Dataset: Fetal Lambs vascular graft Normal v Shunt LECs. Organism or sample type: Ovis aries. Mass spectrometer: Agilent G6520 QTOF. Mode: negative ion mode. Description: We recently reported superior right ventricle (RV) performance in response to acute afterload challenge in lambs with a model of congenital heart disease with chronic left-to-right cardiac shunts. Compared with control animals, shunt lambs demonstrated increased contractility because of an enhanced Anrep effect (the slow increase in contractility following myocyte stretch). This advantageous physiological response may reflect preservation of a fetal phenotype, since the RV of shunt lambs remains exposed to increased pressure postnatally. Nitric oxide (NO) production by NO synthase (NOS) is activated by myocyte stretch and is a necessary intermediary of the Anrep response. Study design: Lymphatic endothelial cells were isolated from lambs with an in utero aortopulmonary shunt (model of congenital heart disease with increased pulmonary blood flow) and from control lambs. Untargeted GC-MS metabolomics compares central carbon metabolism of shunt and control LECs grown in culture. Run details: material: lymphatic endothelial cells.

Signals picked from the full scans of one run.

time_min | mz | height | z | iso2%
0.12 | 136.939 | 1.2e3 | - | -
0.12 | 138.020 | 9.3e2 | - | -
0.12 | 130.989 | 8.9e2 | - | -
0.16 | 462.905 | 9.7e2 | - | -
0.16 | 292.897 | 8.0e2 | - | -
0.16 | 209.005 | 7.9e2 | - | -
0.17 | 223.024 | 8.7e2 | - | -
0.19 | 445.188 | 1.3e3 | - | -
0.19 | 247.054 | 8.0e2 | - | -
0.21 | 446.892 | 8.3e2 | - | -
0.22 | 295.227 | 1.1e3 | - | -
0.24 | 424.839 | 9.5e2 | - | -
0.26 | 361.006 | 8.9e2 | - | -
0.27 | 235.179 | 8.9e2 | - | -
0.27 | 286.970 | 8.6e2 | - | -
0.29 | 209.007 | 8.5e2 | - | -
0.31 | 414.828 | 8.8e2 | - | -
0.32 | 438.861 | 1.2e3 | - | -
0.32 | 323.009 | 1.1e3 | - | -
0.32 | 165.003 | 1.1e3 | - | -
0.32 | 280.981 | 1.1e3 | - | -
0.32 | 390.815 | 8.1e2 | - | -
0.34 | 361.011 | 1.1e3 | - | -
0.34 | 258.919 | 1.0e3 | - | -
0.34 | 402.979 | 9.9e2 | - | -
0.34 | 177.040 | 9.8e2 | - | -
0.34 | 297.247 | 9.7e2 | - | -
0.36 | 172.830 | 1.0e3 | - | -
0.36 | 303.992 | 8.9e2 | - | -
0.39 | 130.993 | 1.1e3 | - | -
0.39 | 498.878 | 9.8e2 | - | -
0.39 | 486.938 | 8.2e2 | - | -
0.41 | 323.004 | 1.3e3 | - | -
0.41 | 412.844 | 1.1e3 | - | -
0.41 | 285.105 | 9.4e2 | - | -
0.41 | 448.884 | 8.8e2 | - | -
0.41 | 241.973 | 8.1e2 | - | -
0.42 | 295.231 | 1.0e3 | - | -
0.46 | 436.861 | 1.6e3 | - | -
0.46 | 292.892 | 8.2e2 | - | -
0.47 | 249.977 | 8.7e2 | - | -
0.49 | 156.947 | 9.1e2 | - | -
0.49 | 250.144 | 8.5e2 | - | -
0.49 | 444.932 | 8.1e2 | - | -
0.49 | 363.248 | 8.0e2 | - | -
0.51 | 194.934 | 1.2e3 | - | -
0.51 | 209.003 | 1.1e3 | - | -
0.51 | 286.976 | 8.7e2 | - | -
0.51 | 432.905 | 8.1e2 | - | -
0.52 | 181.004 | 1.1e3 | - | -
0.52 | 177.043 | 9.5e2 | - | -
0.52 | 350.838 | 8.6e2 | - | -
0.52 | 402.976 | 8.3e2 | - | -
0.52 | 396.845 | 8.3e2 | - | -
0.54 | 249.146 | 9.9e2 | - | -
0.56 | 363.007 | 9.2e2 | - | -
0.56 | 189.006 | 9.0e2 | - | -
0.57 | 299.011 | 8.2e2 | - | -
0.59 | 165.000 | 1.4e3 | - | -
0.59 | 440.854 | 1.1e3 | - | -
0.59 | 444.929 | 8.2e2 | - | -
0.59 | 351.226 | 8.0e2 | - | -
0.61 | 396.217 | 1.0e3 | - | -
0.61 | 424.837 | 9.4e2 | - | -
0.61 | 484.933 | 8.6e2 | - | -
0.61 | 137.002 | 8.4e2 | - | -
0.62 | 171.101 | 1.2e3 | - | -
0.62 | 285.099 | 1.1e3 | - | -
0.64 | 182.964 | 1.5e3 | - | -
0.64 | 339.200 | 1.0e3 | - | -
0.64 | 188.008 | 7.9e2 | - | -
0.66 | 252.902 | 1.4e3 | - | -
0.66 | 208.073 | 1.1e3 | - | -
0.66 | 420.869 | 9.0e2 | - | -
0.67 | 277.205 | 1.3e3 | - | -
0.67 | 323.010 | 1.2e3 | - | -
0.67 | 412.838 | 1.2e3 | - | -
0.67 | 293.189 | 1.2e3 | - | -
0.67 | 544.967 | 9.3e2 | - | -
0.67 | 196.980 | 8.0e2 | - | -
0.69 | 486.945 | 9.3e2 | - | -
0.69 | 241.972 | 9.3e2 | - | -
0.69 | 352.849 | 9.2e2 | - | -
0.69 | 363.009 | 8.7e2 | - | -
0.71 | 348.838 | 9.3e2 | - | -
0.71 | 143.020 | 8.6e2 | - | -
0.72 | 434.881 | 1.1e3 | - | -
0.72 | 269.248 | 9.8e2 | - | -
0.72 | 500.872 | 8.1e2 | - | -
0.74 | 484.945 | 8.4e2 | - | -
0.76 | 365.015 | 1.1e3 | - | -
0.76 | 235.182 | 1.0e3 | - | -
0.76 | 448.878 | 8.9e2 | - | -
0.76 | 186.964 | 8.5e2 | - | -
0.77 | 196.876 | 1.5e3 | - | -
0.77 | 253.023 | 1.0e3 | - | -
0.77 | 414.824 | 9.8e2 | - | -
0.79 | 258.919 | 9.6e2 | - | -
0.79 | 350.845 | 9.0e2 | - | -
0.79 | 1042.028 | 8.4e2 | - | -
0.81 | 188.938 | 9.2e2 | - | -
0.82 | 807.983 | 1.0e3 | - | -
0.82 | 130.991 | 9.2e2 | - | -
0.84 | 984.996 | 1.3e3 | - | -
0.84 | 286.975 | 9.5e2 | - | -
0.86 | 202.029 | 1.6e3 | - | -
0.87 | 882.991 | 1.4e3 | - | -
0.87 | 422.854 | 1.1e3 | - | -
0.89 | 293.188 | 1.1e3 | - | -
0.89 | 235.179 | 1.1e3 | - | -
0.91 | 164.998 | 1.2e3 | - | -
0.92 | 438.854 | 1.5e3 | - | -
0.92 | 361.010 | 1.5e3 | - | -
0.92 | 402.974 | 1.0e3 | - | -
0.92 | 286.971 | 9.9e2 | - | -
0.92 | 482.939 | 9.1e2 | - | -
0.94 | 222.026 | 1.2e3 | - | -
0.94 | 1006.023 | 1.0e3 | - | -
0.96 | 418.883 | 8.0e2 | - | -
0.97 | 445.188 | 1.3e3 | 1 | -
0.97 | 181.001 | 1.3e3 | - | -
0.97 | 177.040 | 1.1e3 | - | -
0.97 | 269.246 | 1.1e3 | - | -
0.97 | 285.100 | 1.1e3 | - | -
0.97 | 448.886 | 8.0e2 | - | -
0.99 | 172.830 | 1.3e3 | - | -
0.99 | 691.977 | 1.2e3 | - | -
0.99 | 277.200 | 1.1e3 | - | -
1.02 | 339.204 | 1.1e3 | - | -
1.02 | 157.036 | 8.0e2 | - | -
1.06 | 138.019 | 9.0e2 | - | -
1.09 | 295.227 | 1.2e3 | - | -
1.09 | 424.841 | 1.1e3 | - | -
1.09 | 293.189 | 8.6e2 | - | -
1.11 | 436.866 | 1.4e3 | - | -
1.11 | 406.864 | 1.3e3 | - | -
1.11 | 422.852 | 1.0e3 | - | -
1.11 | 468.891 | 9.1e2 | - | -
1.11 | 264.928 | 8.2e2 | - | -
1.11 | 292.893 | 8.0e2 | - | -
1.12 | 434.872 | 9.8e2 | - | -
1.12 | 468.900 | 9.4e2 | - | -
1.12 | 402.970 | 8.5e2 | - | -
1.14 | 396.218 | 1.0e3 | - | -
1.14 | 196.978 | 8.8e2 | - | -
1.14 | 446.893 | 8.5e2 | - | -
1.16 | 908.052 | 1.2e3 | - | -
1.16 | 440.853 | 9.4e2 | - | -
1.16 | 394.845 | 8.1e2 | - | -
1.17 | 436.858 | 1.4e3 | - | -
1.17 | 1032.973 | 1.1e3 | - | -
1.17 | 352.847 | 1.1e3 | - | -
1.17 | 365.010 | 1.0e3 | - | -
1.17 | 398.955 | 8.0e2 | - | -
1.19 | 137.034 | 8.0e2 | - | -
1.21 | 280.989 | 1.2e3 | - | -
1.21 | 184.964 | 8.8e2 | - | -
1.21 | 363.010 | 8.3e2 | - | -
1.22 | 442.939 | 8.2e2 | - | -
1.22 | 444.933 | 8.1e2 | - | -
1.24 | 182.964 | 1.6e3 | - | -
1.24 | 432.901 | 8.4e2 | - | -
1.26 | 252.902 | 1.5e3 | - | -
1.26 | 293.187 | 1.3e3 | - | -
1.26 | 220.925 | 8.6e2 | - | -
1.26 | 402.977 | 7.9e2 | - | -
1.27 | 121.034 | 1.6e3 | - | -
1.27 | 285.098 | 1.0e3 | - | -
1.29 | 196.876 | 1.6e3 | - | -
1.29 | 486.937 | 1.0e3 | - | -
1.29 | 330.977 | 8.5e2 | - | -
1.31 | 277.203 | 1.2e3 | - | -
1.31 | 445.192 | 1.2e3 | - | -
1.31 | 177.041 | 8.6e2 | - | -
1.31 | 317.082 | 7.9e2 | - | -
1.34 | 406.865 | 1.0e3 | - | -
1.34 | 303.989 | 9.6e2 | - | -
1.34 | 186.965 | 8.4e2 | - | -
1.36 | 182.967 | 1.5e3 | - | -
1.36 | 438.859 | 1.4e3 | - | -
1.36 | 181.005 | 1.2e3 | - | -
1.36 | 185.154 | 8.0e2 | - | -
1.37 | 220.922 | 9.1e2 | - | -
1.37 | 226.952 | 8.1e2 | - | -
1.39 | 440.854 | 1.1e3 | - | -
1.39 | 297.153 | 8.7e2 | - | -
1.39 | 496.885 | 8.4e2 | - | -
1.41 | 323.011 | 1.2e3 | - | -
1.42 | 286.972 | 1.2e3 | - | -
1.42 | 727.992 | 1.0e3 | - | -
1.42 | 482.941 | 8.4e2 | - | -
1.44 | 182.964 | 1.6e3 | - | -
1.44 | 247.057 | 1.5e3 | - | -
1.44 | 414.822 | 1.1e3 | - | -
1.44 | 161.006 | 1.1e3 | - | -
1.44 | 783.007 | 8.8e2 | - | -
1.44 | 220.928 | 8.2e2 | - | -
1.46 | 188.940 | 9.0e2 | - | -
1.47 | 194.936 | 1.0e3 | - | -
1.47 | 249.150 | 1.0e3 | - | -
1.47 | 297.245 | 8.9e2 | - | -
1.47 | 297.149 | 8.0e2 | - | -
1.49 | 295.230 | 1.0e3 | - | -
1.49 | 404.983 | 8.4e2 | - | -
1.51 | 446.896 | 8.7e2 | - | -
1.52 | 165.001 | 1.3e3 | - | -
1.52 | 402.978 | 1.0e3 | - | -
1.52 | 1032.982 | 9.9e2 | - | -
1.52 | 352.850 | 8.6e2 | - | -
1.54 | 171.102 | 1.2e3 | - | -
1.56 | 243.968 | 1.4e3 | - | -
1.56 | 129.091 | 1.2e3 | - | -
1.56 | 185.153 | 1.1e3 | - | -
1.56 | 406.861 | 1.0e3 | - | -
1.57 | 319.228 | 1.5e3 | - | -
1.57 | 412.837 | 1.3e3 | - | -
1.57 | 277.202 | 1.3e3 | - | -
1.57 | 280.988 | 1.1e3 | - | -
1.57 | 339.202 | 9.6e2 | - | -
1.57 | 460.911 | 9.2e2 | - | -
1.57 | 174.956 | 8.4e2 | - | -
1.59 | 882.997 | 1.6e3 | - | -
1.59 | 184.961 | 1.2e3 | - | -
1.59 | 286.974 | 1.0e3 | - | -
1.59 | 269.247 | 8.7e2 | - | -
1.61 | 1186.158 | 9.6e2 | - | -
1.61 | 486.944 | 9.3e2 | - | -
1.61 | 482.937 | 8.7e2 | - | -
1.61 | 546.961 | 8.2e2 | - | -
1.61 | 258.920 | 8.0e2 | - | -
1.61 | 444.941 | 7.9e2 | - | -
1.62 | 241.215 | 1.2e3 | - | -
1.62 | 422.851 | 9.4e2 | - | -
1.62 | 585.344 | 8.7e2 | - | -
1.62 | 155.948 | 8.1e2 | - | -
1.64 | 436.863 | 1.5e3 | - | -
1.64 | 440.848 | 9.7e2 | - | -
1.64 | 137.002 | 8.8e2 | - | -
1.64 | 468.890 | 8.7e2 | - | -
1.66 | 235.180 | 1.1e3 | - | -
1.66 | 544.967 | 1.1e3 | - | -
1.66 | 342.962 | 9.1e2 | - | -
1.66 | 130.991 | 8.4e2 | - | -
1.66 | 249.978 | 8.1e2 | - | -
1.67 | 256.898 | 1.3e3 | - | -
1.67 | 285.101 | 1.0e3 | - | -
1.67 | 1036.069 | 8.2e2 | - | -
1.67 | 498.887 | 7.9e2 | - | -
1.69 | 305.219 | 1.7e3 | - | -
1.69 | 984.999 | 1.4e3 | - | -
1.69 | 470.890 | 1.0e3 | - | -
1.69 | 432.900 | 9.9e2 | - | -
1.69 | 420.871 | 9.2e2 | - | -
1.69 | 297.152 | 8.3e2 | - | -
1.71 | 223.024 | 1.0e3 | - | -
1.71 | 1006.030 | 8.9e2 | - | -
1.72 | 227.203 | 1.6e3 | - | -
1.72 | 361.006 | 1.5e3 | - | -
1.72 | 208.069 | 1.3e3 | - | -
1.72 | 434.876 | 1.3e3 | - | -
1.72 | 339.198 | 1.3e3 | - | -
1.72 | 216.926 | 1.2e3 | - | -
1.72 | 295.228 | 1.2e3 | - | -
1.72 | 158.919 | 1.2e3 | - | -
1.72 | 277.200 | 1.0e3 | - | -
1.72 | 174.955 | 9.2e2 | - | -
1.72 | 181.001 | 8.6e2 | - | -
1.72 | 498.873 | 8.5e2 | - | -
1.74 | 218.924 | 1.6e3 | - | -
1.74 | 969.003 | 1.2e3 | - | -
1.74 | 161.002 | 9.5e2 | - | -
1.74 | 1042.030 | 8.8e2 | - | -
1.74 | 186.966 | 8.5e2 | - | -
1.76 | 1176.227 | 9.8e2 | - | -
1.79 | 422.842 | 1.0e3 | - | -
1.79 | 61.989 | 8.9e2 | - | -
1.81 | 208.073 | 1.2e3 | - | -
1.81 | 173.959 | 8.7e2 | - | -
1.82 | 176.991 | 1.3e3 | - | -
1.82 | 253.020 | 1.1e3 | - | -
1.82 | 262.931 | 9.5e2 | - | -
1.86 | 208.069 | 8.2e2 | - | -
1.87 | 138.870 | 1.6e3 | - | -
1.89 | 136.872 | 1.6e3 | - | -
1.89 | 412.816 | 1.3e3 | - | -
1.89 | 256.899 | 1.2e3 | - | -
1.89 | 156.948 | 8.2e2 | - | -
1.89 | 404.788 | 8.0e2 | - | -
1.91 | 136.935 | 1.6e3 | - | -
1.91 | 410.821 | 1.4e3 | - | -
1.91 | 178.865 | 9.9e2 | - | -
1.91 | 168.838 | 9.8e2 | - | -
1.92 | 162.981 | 1.5e3 | - | -
1.92 | 766.011 | 1.3e3 | - | -
1.94 | 182.859 | 9.6e2 | - | -
1.96 | 580.258 | 1.4e3 | 1 | -
1.96 | 416.266 | 1.0e3 | - | -
1.97 | 626.543 | 1.5e3 | - | -
1.97 | 598.514 | 1.4e3 | - | -
1.99 | 627.554 | 1.4e3 | 1 | -
1.99 | 571.497 | 1.3e3 | - | -
2.01 | 134.875 | 1.4e3 | - | -
2.01 | 581.364 | 1.1e3 | - | -
2.01 | 581.525 | 1.1e3 | - | -
2.02 | 651.606 | 1.3e3 | - | -
2.02 | 1031.984 | 1.1e3 | - | -
2.02 | 412.342 | 1.1e3 | - | -
2.04 | 121.032 | 1.4e3 | - | -
2.04 | 403.307 | 1.3e3 | - | -
2.04 | 1175.774 | 1.2e3 | 1 | -
2.06 | 389.289 | 1.6e3 | - | -
2.06 | 253.033 | 9.8e2 | - | -
2.07 | 158.128 | 1.1e3 | - | -
2.09 | 223.027 | 1.3e3 | - | -
2.09 | 297.243 | 8.2e2 | - | -
2.09 | 441.247 | 8.2e2 | - | -
2.11 | 166.060 | 1.5e3 | - | -
2.11 | 305.216 | 1.4e3 | - | -
2.11 | 291.198 | 1.2e3 | - | -
2.11 | 129.091 | 1.2e3 | - | -
2.11 | 311.169 | 1.2e3 | - | -
2.11 | 207.137 | 1.1e3 | - | -
2.11 | 165.039 | 9.9e2 | - | -
2.11 | 350.307 | 9.3e2 | - | -
2.12 | 390.809 | 1.5e3 | - | -
2.12 | 339.335 | 1.1e3 | - | -
2.12 | 348.323 | 9.9e2 | - | -
2.12 | 358.308 | 9.0e2 | - | -
2.14 | 166.063 | 1.7e3 | - | -
2.16 | 426.350 | 1.7e3 | - | -
2.16 | 90.987 | 1.5e3 | - | -
2.16 | 394.367 | 1.3e3 | - | -
2.16 | 595.527 | 1.3e3 | - | -
2.16 | 384.814 | 9.4e2 | - | -
2.17 | 219.174 | 1.6e3 | - | -
2.17 | 310.307 | 1.5e3 | - | -
2.17 | 564.333 | 1.4e3 | - | -
2.17 | 209.066 | 1.1e3 | - | -
2.17 | 247.044 | 9.4e2 | - | -
2.17 | 124.012 | 8.2e2 | - | -
2.19 | 138.021 | 1.3e3 | - | -
2.19 | 452.087 | 7.9e2 | - | -
2.22 | 341.109 | 8.0e2 | - | -
2.26 | 243.174 | 1.3e3 | - | -
2.26 | 390.816 | 1.3e3 | - | -
2.26 | 564.342 | 1.2e3 | - | -
2.27 | 655.421 | 1.3e3 | - | -
2.27 | 396.841 | 8.9e2 | - | -
2.31 | 350.852 | 1.3e3 | - | -
2.31 | 420.883 | 1.1e3 | - | -
2.31 | 881.026 | 1.1e3 | - | -
2.31 | 271.007 | 9.9e2 | - | -
2.31 | 827.986 | 9.7e2 | - | -
2.31 | 299.024 | 9.4e2 | - | -
2.31 | 581.957 | 8.0e2 | - | -
2.32 | 434.896 | 1.4e3 | - | -
2.32 | 164.997 | 1.1e3 | - | -
2.32 | 342.959 | 9.9e2 | - | -
2.32 | 285.020 | 9.7e2 | - | -
2.34 | 223.024 | 1.2e3 | - | -
2.34 | 348.840 | 8.7e2 | - | -
2.34 | 402.977 | 8.2e2 | - | -
2.36 | 445.187 | 1.5e3 | - | -
2.36 | 807.991 | 1.1e3 | - | -
2.36 | 198.875 | 9.5e2 | - | -
2.37 | 181.010 | 1.1e3 | - | -
2.37 | 440.854 | 1.1e3 | - | -
2.37 | 350.845 | 1.1e3 | - | -
2.37 | 504.945 | 9.1e2 | - | -
2.37 | 440.930 | 8.8e2 | - | -
2.39 | 430.908 | 1.2e3 | - | -
2.39 | 252.906 | 1.2e3 | - | -
2.39 | 301.215 | 1.0e3 | - | -
2.39 | 396.220 | 8.8e2 | - | -
2.39 | 392.850 | 8.6e2 | - | -
2.39 | 446.903 | 8.5e2 | - | -
2.41 | 294.904 | 1.3e3 | - | -
2.41 | 209.070 | 1.1e3 | - | -
2.41 | 249.151 | 9.6e2 | - | -
2.41 | 446.915 | 8.4e2 | - | -
2.42 | 228.942 | 1.2e3 | - | -
2.42 | 458.930 | 1.0e3 | - | -
2.42 | 155.066 | 8.7e2 | - | -
2.44 | 235.025 | 1.5e3 | - | -
2.46 | 434.902 | 1.7e3 | - | -
2.46 | 143.022 | 1.6e3 | - | -
2.46 | 98.952 | 1.4e3 | - | -
2.46 | 472.902 | 1.2e3 | - | -
2.46 | 490.934 | 1.1e3 | - | -
2.46 | 462.909 | 1.1e3 | - | -
2.46 | 416.886 | 1.1e3 | - | -
2.46 | 138.941 | 1.1e3 | - | -
2.46 | 486.949 | 9.9e2 | - | -
2.46 | 496.899 | 9.9e2 | - | -
2.46 | 303.989 | 9.8e2 | - | -
2.46 | 157.036 | 9.3e2 | - | -
2.46 | 134.972 | 9.2e2 | - | -
2.46 | 581.958 | 8.0e2 | - | -
2.47 | 286.976 | 1.7e3 | - | -
2.47 | 189.005 | 1.4e3 | - | -
